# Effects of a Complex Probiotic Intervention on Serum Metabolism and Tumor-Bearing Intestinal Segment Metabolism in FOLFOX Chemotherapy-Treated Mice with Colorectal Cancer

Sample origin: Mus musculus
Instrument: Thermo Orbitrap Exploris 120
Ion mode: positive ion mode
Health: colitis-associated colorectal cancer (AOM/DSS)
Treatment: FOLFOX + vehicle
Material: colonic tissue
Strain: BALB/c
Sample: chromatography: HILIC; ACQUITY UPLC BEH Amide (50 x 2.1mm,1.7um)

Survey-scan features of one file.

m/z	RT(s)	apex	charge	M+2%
110.108	215	9.3e6	1	1
120.102	215	5.2e6	-	-
93.082	215	1.4e6	-	-
112.087	216	6.9e6	1	-
241.154	216	4.8e6	1	-
146.117	218	1.4e8	1	-
191.040	218	3.2e6	1	-
130.050	219	8.0e6	1	-
176.128	219	1.4e6	-	-
147.076	220	3.0e7	1	1
118.086	221	2.8e7	1	-
101.060	221	5.9e6	1	-
132.102	221	4.4e6	1	-
100.076	221	2.1e6	-	-
160.133	222	2.7e8	1	-
258.109	222	4.2e8	1	1
280.092	222	8.3e7	1	1
296.066	222	1.9e7	1	6
537.194	222	1.8e7	1	-
362.083	222	7.3e6	1	-
505.169	222	2.9e6	-	-
515.213	222	2.6e6	-	-
336.087	222	2.3e6	1	-
221.018	222	1.9e6	-	-
361.087	222	1.9e6	-	-
184.073	222	1.8e6	-	-
523.179	222	1.6e6	-	-
274.187	222	1.5e6	1	-
365.069	222	1.5e6	-	-
284.106	222	1.4e6	-	-
362.095	222	1.4e6	-	-
225.207	222	1.4e6	1	-
226.084	223	7.5e7	1	1
248.066	223	1.2e7	1	-
264.040	223	3.6e6	1	6
248.113	223	3.0e6	-	-
146.165	224	2.6e6	-	-
89.107	225	1.3e6	-	-
148.060	226	3.0e7	1	1
154.074	226	1.4e7	-	-
175.119	226	9.4e6	1	-
290.182	226	2.7e6	1	-
84.044	226	2.1e6	1	-
238.045	226	1.9e6	1	-
176.103	226	1.7e6	-	-
216.063	226	1.7e6	-	-
260.027	226	1.5e6	-	-
304.161	226	1.5e6	1	-
192.024	227	2.7e6	1	-
72.081	227	2.0e6	-	-
262.128	228	1.4e6	1	-
317.193	229	4.0e6	1	2
355.011	229	7.0e6	1	57
405.209	229	3.3e6	1	-
359.007	229	2.6e6	-	-
376.993	229	2.6e6	-	-
116.070	229	1.5e6	-	-
378.990	229	1.4e6	-	-
242.078	232	7.3e6	1	-
361.183	232	2.2e6	1	-
245.113	235	2.4e6	1	-
260.171	236	9.3e6	1	3
261.144	236	5.2e6	1	-
213.123	237	2.8e6	1	-
165.051	237	1.5e6	-	-
246.156	238	7.1e6	1	-
156.077	238	5.0e6	-	-
231.097	239	2.2e6	-	-
205.082	239	1.8e6	-	-
142.938	239	1.7e6	-	-
248.021	241	3.1e6	-	-
593.003	241	2.1e6	1	23
133.028	241	2.0e6	-	-
707.997	241	2.0e6	1	28
363.015	241	2.0e6	-	-
478.009	241	1.7e6	1	18
937.985	241	1.4e6	-	-
142.938	244	1.7e6	-	-
310.176	244	8.1e6	1	2
293.098	244	2.9e6	1	-
258.110	244	2.2e6	1	-
132.077	244	1.9e6	1	-
235.092	244	1.4e6	1	-
147.076	245	8.7e6	1	-
130.050	245	2.4e6	1	-
148.060	245	1.6e6	1	10
348.070	245	1.5e6	1	-
114.066	248	2.5e6	-	-
212.043	249	4.1e6	1	-
218.150	249	2.7e6	1	-
315.080	249	1.6e6	1	-
303.177	252	2.2e6	1	-
232.140	252	2.2e6	1	26
158.165	253	3.8e6	-	-
349.054	253	1.5e6	1	-
304.161	256	2.8e6	1	-
277.103	257	1.8e6	1	-
156.077	262	1.2e7	-	-
271.152	266	1.3e6	2	-
233.149	270	5.4e6	1	-
142.026	272	4.1e6	1	-
272.089	274	6.0e6	1	1
308.091	274	1.7e6	1	4
613.159	275	3.4e6	1	10
258.110	276	1.4e6	1	-
184.073	278	1.9e8	1	1
262.050	278	1.7e7	1	3
206.055	279	2.4e6	1	-
203.150	281	1.0e7	1	-
242.642	285	3.6e6	2	-
116.070	289	1.6e6	-	-
175.118	291	4.7e7	1	-
147.113	293	4.0e6	1	-
260.197	295	1.5e6	1	-
189.160	295	3.3e6	1	-
83.060	295	2.5e6	-	-
246.181	302	5.6e6	1	1
357.249	303	1.8e6	1	-
188.176	308	2.3e6	1	-
158.165	313	2.9e6	-	-
97.076	313	1.3e6	1	-
74.096	340	1.9e6	-	-
74.096	345	2.8e6	-	-
74.096	353	5.7e6	-	-
74.096	358	7.1e6	-	-
